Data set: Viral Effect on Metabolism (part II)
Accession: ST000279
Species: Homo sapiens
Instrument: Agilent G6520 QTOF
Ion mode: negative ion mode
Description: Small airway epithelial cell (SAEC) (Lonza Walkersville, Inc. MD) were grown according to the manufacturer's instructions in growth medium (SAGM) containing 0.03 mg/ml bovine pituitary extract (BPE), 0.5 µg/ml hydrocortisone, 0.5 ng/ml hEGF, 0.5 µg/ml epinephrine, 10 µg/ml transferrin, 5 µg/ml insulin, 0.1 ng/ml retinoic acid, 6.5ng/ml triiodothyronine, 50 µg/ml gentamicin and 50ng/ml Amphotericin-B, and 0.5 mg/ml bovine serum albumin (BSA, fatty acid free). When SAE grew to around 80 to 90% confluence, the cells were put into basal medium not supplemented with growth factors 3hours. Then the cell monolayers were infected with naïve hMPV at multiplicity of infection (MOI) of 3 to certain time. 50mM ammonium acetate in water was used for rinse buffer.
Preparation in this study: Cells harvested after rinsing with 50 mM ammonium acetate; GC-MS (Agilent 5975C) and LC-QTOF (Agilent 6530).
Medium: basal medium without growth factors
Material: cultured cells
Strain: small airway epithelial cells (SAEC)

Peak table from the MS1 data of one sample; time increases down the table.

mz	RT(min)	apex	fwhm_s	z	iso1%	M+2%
295.043	11.03	1.1e3	13	-	-	-
325.031	11.03	1.0e3	8	-	-	-
573.113	11.03	1.0e3	10	-	-	-
568.953	11.05	3.5e3	21	-	-	-
447.271	11.05	1.2e3	39	-	-	-
451.160	11.05	1.1e3	22	-	-	-
368.906	11.05	1.1e3	4	-	-	-
349.095	11.06	2.9e3	27	-	-	-
439.027	11.06	2.8e3	10	-	-	-
205.053	11.06	2.5e3	50	-	-	-
405.178	11.06	1.7e3	18	-	-	-
431.098	11.06	1.7e3	37	-	-	-
674.921	11.06	1.6e3	20	-	-	-
565.106	11.06	1.5e3	17	-	-	-
427.161	11.06	1.5e3	17	-	-	-
671.065	11.06	1.4e3	18	-	-	-
444.974	11.06	1.2e3	25	-	-	-
737.041	11.06	1.2e3	15	-	-	-
163.048	11.08	2.6e3	20	-	-	-
305.065	11.08	2.4e3	6	-	-	-
273.043	11.08	2.4e3	29	-	-	-
525.111	11.08	1.7e3	15	-	-	-
199.170	11.08	1.7e3	114	-	-	-
631.075	11.08	1.7e3	13	-	-	-
255.025	11.08	1.7e3	26	-	-	-
269.038	11.08	1.5e3	18	-	-	-
201.029	11.08	1.3e3	9	-	-	-
343.127	11.08	1.1e3	20	-	-	-
349.033	11.08	1.1e3	6	-	-	-
373.055	11.10	3.4e3	20	-	-	-
608.947	11.10	1.9e3	21	-	-	-
391.105	11.10	1.7e3	39	-	-	-
241.217	11.10	1.7e3	115	-	-	-
309.023	11.10	1.6e3	17	-	-	-
479.005	11.10	1.6e3	17	-	-	-
544.984	11.10	1.6e3	17	-	-	-
521.025	11.10	1.3e3	34	-	-	-
414.990	11.10	1.3e3	30	-	-	-
671.071	11.10	1.2e3	10	-	-	-
192.068	11.10	1.2e3	26	-	-	-
112.985	11.10	1.0e3	87	-	-	-
415.065	11.11	3.1e3	23	-	-	-
353.177	11.11	2.8e3	13	-	-	-
419.148	11.11	2.6e3	14	-	-	-
459.143	11.11	2.2e3	12	-	-	-
580.367	11.11	1.1e3	7	-	-	-
243.070	11.11	1.0e3	11	-	-	-
447.037	11.11	1.0e3	5	-	-	-
345.073	11.13	2.5e3	17	-	-	-
249.033	11.13	2.2e3	33	-	-	-
262.954	11.13	1.7e3	5	-	-	-
427.009	11.13	1.3e3	9	-	-	-
217.005	11.13	1.0e3	29	-	-	-
518.957	11.15	1.3e3	52	-	-	-
225.082	11.15	1.2e3	21	-	-	-
371.182	11.15	1.1e3	15	-	-	-
162.961	11.16	1.5e3	40	-	-	-
473.280	11.16	1.2e3	34	-	-	-
624.921	11.16	1.0e3	18	-	-	-
165.016	11.18	1.4e3	39	-	-	-
334.132	11.18	1.1e3	10	-	-	-
275.101	11.18	1.1e3	32	-	-	-
430.979	11.20	1.1e3	6	-	-	-
249.036	11.23	2.5e3	8	-	-	-
339.042	11.23	1.8e3	74	-	-	-
392.864	11.23	1.2e3	20	-	-	-
326.907	11.23	1.0e3	33	-	-	-
146.046	11.25	3.3e3	30	-	-	-
274.054	11.25	1.7e3	25	-	-	-
360.991	11.25	1.4e3	42	-	-	-
474.943	11.25	1.1e3	16	-	-	-
414.251	11.25	1.1e3	21	-	-	-
325.031	11.25	1.0e3	12	-	-	-
61.989	11.26	1.2e3	11	-	-	-
432.264	11.26	1.0e3	51	-	-	-
329.055	11.28	1.3e3	20	-	-	-
286.909	11.33	1.8e3	25	-	-	-
209.070	11.33	1.6e3	11	-	-	-
416.889	11.33	1.2e3	9	-	-	-
262.074	11.33	1.0e3	14	-	-	-
350.868	11.35	2.4e3	80	-	-	-
368.909	11.35	1.1e3	13	-	-	-
380.980	11.36	1.3e3	73	-	-	-
174.956	11.36	1.2e3	15	-	-	-
544.974	11.36	1.2e3	11	-	-	-
511.314	11.36	1.2e3	22	-	-	-
178.982	11.38	1.1e3	63	-	-	-
609.347	11.38	1.1e3	9	-	-	-
247.982	11.38	1.0e3	22	-	-	-
384.951	11.40	1.2e3	29	-	-	-
194.940	11.41	2.5e3	74	-	-	-
957.971	11.41	1.4e3	39	-	-	-
1041.042	11.41	1.4e3	36	-	-	-
609.354	11.41	1.2e3	51	-	-	-
1177.237	11.41	1.1e3	81	-	-	-
201.024	11.43	1.6e3	29	-	-	-
269.038	11.43	1.2e3	12	-	-	-
214.943	11.43	1.1e3	13	-	-	-
220.065	11.45	1.6e3	78	-	-	-
329.062	11.45	1.0e3	10	-	-	-
